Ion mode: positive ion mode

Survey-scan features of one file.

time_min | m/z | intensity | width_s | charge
7.43 | 101.014 | 6.1e0 | 4 | -
7.44 | 186.960 | 3.1e1 | 14 | -
7.44 | 158.007 | 2.2e1 | 4 | -
7.45 | 201.013 | 2.9e1 | 3 | -
7.45 | 111.986 | 1.4e1 | 3 | -
7.47 | 102.094 | 1.9e1 | 11 | -
7.48 | 142.964 | 1.1e1 | 4 | -
7.48 | 102.032 | 6.1e0 | 6 | -
7.48 | 110.530 | 5.1e0 | 5 | -
7.48 | 155.002 | 4.2e1 | 11 | -
7.48 | 139.970 | 1.2e1 | 5 | -
7.49 | 147.116 | 2.3e1 | 5 | -
7.49 | 283.063 | 1.0e1 | 4 | -
7.49 | 130.012 | 1.0e1 | 4 | -
7.49 | 258.890 | 8.1e0 | 5 | -
7.54 | 167.143 | 2.3e1 | 4 | -
7.55 | 165.132 | 2.5e1 | 5 | -
7.55 | 507.378 | 1.9e1 | 7 | -
7.55 | 348.275 | 1.9e1 | 7 | -
7.55 | 768.338 | 7.1e0 | 5 | -
7.56 | 196.142 | 2.2e1 | 7 | -
7.56 | 151.112 | 1.5e1 | 7 | -
7.56 | 251.082 | 1.1e1 | 4 | -
7.56 | 171.104 | 1.0e1 | 4 | -
7.56 | 685.478 | 8.1e0 | 4 | -
7.56 | 139.960 | 7.1e0 | 6 | -
7.57 | 718.425 | 1.5e1 | 5 | -
7.57 | 323.090 | 1.2e1 | 5 | -
7.58 | 158.004 | 1.8e1 | 5 | -
7.58 | 139.989 | 1.5e1 | 6 | -
7.58 | 325.106 | 1.4e1 | 3 | -
7.58 | 112.958 | 1.3e1 | 7 | -
7.59 | 267.068 | 3.7e1 | 5 | -
7.59 | 100.509 | 1.9e1 | 7 | -
7.59 | 100.015 | 8.1e0 | 7 | -
7.60 | 213.150 | 3.6e1 | 8 | -
7.60 | 716.415 | 3.1e1 | 8 | -
7.60 | 362.296 | 2.7e1 | 7 | -
7.60 | 354.241 | 2.7e1 | 4 | -
7.60 | 351.147 | 8.1e0 | 4 | -
7.61 | 716.404 | 3.5e1 | 4 | -
7.61 | 177.130 | 3.0e1 | 8 | -
7.61 | 102.091 | 2.5e1 | 8 | -
7.61 | 719.402 | 2.3e1 | 5 | -
7.61 | 114.969 | 1.1e1 | 11 | -
7.61 | 667.246 | 5.1e0 | 5 | -
7.62 | 159.120 | 2.6e1 | 8 | -
7.62 | 389.174 | 1.5e1 | 6 | -
7.62 | 159.968 | 1.3e1 | 11 | -
7.62 | 384.172 | 1.0e1 | 4 | -
7.62 | 297.226 | 6.1e0 | 5 | -
7.64 | 135.120 | 2.4e1 | 12 | -
7.64 | 182.988 | 2.3e1 | 4 | -
7.64 | 133.101 | 2.2e1 | 11 | -
7.64 | 112.518 | 7.1e0 | 5 | -
7.65 | 239.071 | 1.6e1 | 4 | -
7.65 | 102.017 | 7.1e0 | 5 | -
7.65 | 115.076 | 5.1e0 | 8 | -
7.66 | 162.140 | 2.4e1 | 3 | -
7.66 | 453.278 | 1.0e1 | 2 | -
7.66 | 130.009 | 1.0e1 | 5 | -
7.66 | 113.016 | 9.3e0 | 7 | -
7.67 | 581.149 | 7.1e0 | 4 | -
7.68 | 137.132 | 1.6e1 | 4 | -
7.69 | 268.083 | 2.0e1 | 5 | -
7.69 | 158.009 | 1.9e1 | 7 | -
7.69 | 237.151 | 1.0e1 | 5 | -
7.69 | 117.961 | 8.3e0 | 5 | -
7.70 | 121.097 | 6.1e0 | 5 | -
7.70 | 100.015 | 6.1e0 | 5 | -
7.71 | 547.142 | 8.1e0 | 4 | -
7.73 | 119.085 | 1.7e1 | 4 | -
7.75 | 155.003 | 4.0e1 | 26 | -
7.75 | 139.994 | 9.6e0 | 3 | -
7.76 | 185.989 | 1.7e1 | 3 | -
7.78 | 115.967 | 2.5e1 | 17 | -
7.78 | 143.958 | 2.0e1 | 4 | -
7.78 | 142.967 | 1.4e1 | 8 | -
7.78 | 111.520 | 9.9e0 | 5 | -
7.78 | 303.891 | 8.4e0 | 4 | -
7.79 | 171.998 | 1.4e1 | 6 | -
7.80 | 111.986 | 1.8e1 | 7 | -
7.80 | 112.519 | 7.8e0 | 3 | -
7.81 | 113.018 | 7.1e0 | 4 | -
7.81 | 102.013 | 6.1e0 | 4 | -
7.81 | 186.963 | 3.6e1 | 3 | -
7.81 | 110.019 | 3.2e1 | 14 | -
7.81 | 159.973 | 1.3e1 | 8 | -
7.83 | 201.014 | 2.5e1 | 3 | -
7.83 | 117.956 | 9.1e0 | 6 | -
7.84 | 145.934 | 1.1e1 | 4 | -
7.86 | 102.094 | 1.9e1 | 19 | -
7.86 | 171.993 | 9.1e0 | 4 | -
7.88 | 112.961 | 1.4e1 | 7 | -
7.89 | 257.233 | 2.3e1 | 2 | -
7.89 | 111.983 | 2.1e1 | 8 | -
7.89 | 282.915 | 6.1e0 | 4 | -
7.90 | 186.959 | 4.3e1 | 13 | -
7.91 | 241.886 | 1.9e1 | 8 | -
7.91 | 143.962 | 1.6e1 | 7 | -
7.91 | 608.315 | 1.0e1 | 5 | -
7.92 | 301.257 | 3.9e1 | 8 | -
7.92 | 639.250 | 3.5e1 | 4 | -
7.92 | 532.295 | 1.0e1 | 5 | -
7.92 | 683.267 | 7.1e0 | 6 | -
7.93 | 201.015 | 3.2e1 | 10 | -
7.94 | 487.299 | 1.0e1 | 4 | -
7.96 | 159.965 | 1.1e1 | 8 | -
7.96 | 565.303 | 8.1e0 | 8 | -
7.96 | 113.013 | 6.1e0 | 3 | -
7.97 | 114.075 | 7.1e0 | 5 | -
7.97 | 100.508 | 2.3e1 | 5 | -
7.97 | 130.009 | 8.1e0 | 7 | -
7.97 | 637.220 | 5.1e0 | 5 | -
7.98 | 513.294 | 1.3e1 | 8 | -
7.98 | 299.239 | 1.2e1 | 5 | -
7.99 | 531.300 | 2.3e1 | 6 | -
7.99 | 131.968 | 6.1e0 | 3 | -
8.00 | 182.985 | 2.0e1 | 5 | -
8.00 | 102.091 | 1.6e1 | 6 | -
8.01 | 128.957 | 4.4e1 | 6 | -
8.01 | 568.314 | 2.3e1 | 4 | -
8.03 | 241.895 | 1.9e1 | 3 | -
8.04 | 185.992 | 1.9e1 | 10 | -
8.06 | 130.970 | 4.7e1 | 16 | -
8.08 | 111.982 | 2.5e1 | 7 | -
8.08 | 149.958 | 8.1e0 | 2 | -
8.08 | 549.300 | 1.1e1 | 3 | -
8.08 | 137.989 | 7.1e0 | 5 | -
8.08 | 236.944 | 6.1e0 | 2 | -
8.09 | 182.984 | 2.9e1 | 4 | -
8.10 | 158.003 | 1.7e1 | 7 | -
8.10 | 139.991 | 1.7e1 | 5 | -
8.11 | 241.890 | 1.5e1 | 5 | -
8.12 | 112.518 | 8.1e0 | 9 | -
8.13 | 115.967 | 2.2e1 | 21 | -
8.18 | 201.012 | 3.1e1 | 8 | -
8.18 | 102.092 | 1.8e1 | 11 | -
8.18 | 114.972 | 1.2e1 | 7 | -
8.19 | 126.964 | 8.1e0 | 2 | -
8.19 | 182.986 | 2.9e1 | 11 | -
8.19 | 102.033 | 6.1e0 | 5 | -
8.19 | 100.011 | 5.1e0 | 5 | -
8.20 | 171.996 | 1.3e1 | 7 | -
8.21 | 169.976 | 1.7e1 | 3 | -
8.21 | 241.894 | 1.5e1 | 10 | -
8.21 | 114.076 | 9.1e0 | 5 | -
8.23 | 102.018 | 1.2e1 | 6 | -
8.23 | 100.013 | 9.1e0 | 8 | -
8.23 | 165.988 | 8.1e0 | 3 | -
8.23 | 107.070 | 6.1e0 | 5 | -
8.24 | 142.964 | 1.2e1 | 5 | -
8.24 | 158.001 | 2.4e1 | 7 | -
8.26 | 139.987 | 2.6e1 | 6 | -
8.26 | 112.962 | 1.4e1 | 6 | -
8.26 | 229.204 | 8.1e0 | 9 | -
8.28 | 159.965 | 1.4e1 | 4 | -
8.29 | 110.021 | 3.2e1 | 4 | -
8.30 | 137.986 | 8.1e0 | 7 | -
8.30 | 114.075 | 5.5e0 | 4 | -
8.31 | 303.890 | 9.1e0 | 2 | -
8.32 | 165.984 | 5.1e0 | 3 | -
8.34 | 144.988 | 9.3e0 | 5 | -
8.35 | 143.040 | 6.1e0 | 3 | -
8.35 | 101.009 | 5.1e0 | 6 | -
8.36 | 156.003 | 8.7e0 | 3 | -
8.36 | 110.519 | 7.1e0 | 4 | -
8.37 | 201.008 | 2.6e1 | 6 | -
8.38 | 143.963 | 1.9e1 | 9 | -
8.39 | 184.986 | 1.7e1 | 5 | -
8.40 | 111.981 | 2.3e1 | 5 | -
8.40 | 102.094 | 2.2e1 | 25 | -
8.40 | 158.006 | 1.8e1 | 6 | -
8.41 | 110.020 | 3.2e1 | 13 | -
8.41 | 114.976 | 1.1e1 | 5 | -
8.41 | 169.976 | 1.3e1 | 9 | -
8.42 | 139.990 | 1.7e1 | 4 | -
8.42 | 112.965 | 1.1e1 | 4 | -
8.42 | 101.071 | 5.1e0 | 8 | -
8.44 | 147.967 | 5.3e0 | 4 | -
8.45 | 201.012 | 3.5e1 | 5 | -
8.46 | 102.091 | 2.2e1 | 8 | -
8.46 | 114.077 | 6.1e0 | 3 | -
8.47 | 186.956 | 3.2e1 | 6 | -
8.47 | 111.985 | 2.4e1 | 5 | -
8.47 | 110.521 | 6.7e0 | 4 | -
8.48 | 101.015 | 6.7e0 | 5 | -
8.49 | 100.015 | 9.1e0 | 4 | -
8.50 | 223.990 | 5.1e0 | 5 | -
8.51 | 156.976 | 1.3e1 | 5 | -
8.51 | 113.019 | 6.1e0 | 3 | -
8.52 | 100.510 | 3.3e1 | 11 | -
8.52 | 171.998 | 1.1e1 | 5 | -
8.52 | 145.959 | 1.0e1 | 7 | -
8.52 | 102.510 | 5.1e0 | 5 | -
8.52 | 102.016 | 7.5e0 | 4 | -
8.53 | 101.507 | 6.1e0 | 5 | -
8.54 | 112.963 | 1.8e1 | 5 | -
8.54 | 114.071 | 8.1e0 | 4 | -
8.54 | 126.961 | 6.1e0 | 8 | -
